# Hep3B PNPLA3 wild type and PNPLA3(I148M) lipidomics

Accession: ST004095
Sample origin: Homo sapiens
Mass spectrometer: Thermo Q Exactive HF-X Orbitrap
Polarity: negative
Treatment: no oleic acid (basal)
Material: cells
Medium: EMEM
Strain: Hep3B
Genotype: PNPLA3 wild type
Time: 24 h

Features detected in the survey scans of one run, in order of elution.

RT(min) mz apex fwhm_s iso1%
19.68 332.922 1.5e5 9 -
19.68 248.975 1.3e5 7 -
19.68 374.907 1.2e5 13 -
19.68 407.169 8.5e4 17 -
19.68 333.938 7.6e4 13 -
19.68 580.576 7.6e4 83 -
19.68 304.914 7.2e4 17 -
19.68 1480.020 6.1e4 12 87
19.68 464.955 5.2e4 15 -
19.68 367.961 5.2e4 15 -
19.68 436.877 4.9e4 12 -
19.68 368.889 4.7e4 14 -
19.68 645.150 4.4e4 23 -
19.68 300.902 4.2e4 11 -
19.68 458.073 4.1e4 10 -
19.68 240.928 3.7e4 9 -
19.69 249.029 1.6e5 10 -
19.69 334.997 1.4e5 11 -
19.69 214.409 9.9e4 22 -
19.69 470.972 9.5e4 11 -
19.69 248.984 8.9e4 16 -
19.69 265.950 6.7e4 9 -
19.69 248.928 6.3e4 8 -
19.69 317.951 6.2e4 12 -
19.69 288.936 5.1e4 13 -
19.69 506.982 5.1e4 11 -
19.69 266.932 5.1e4 8 -
19.69 298.957 4.6e4 12 -
19.69 498.917 4.5e4 10 -
19.69 440.889 4.4e4 11 -
19.69 532.942 4.3e4 24 -
19.69 1389.978 4.1e4 12 -
19.71 248.888 2.1e5 14 -
19.71 249.036 1.0e5 8 -
19.71 430.069 9.6e4 31 -
19.71 556.881 6.2e4 15 -
19.71 469.913 5.1e4 33 -
19.71 874.787 5.0e4 9 -
19.71 387.102 4.0e4 32 -
19.71 566.903 3.7e4 15 -
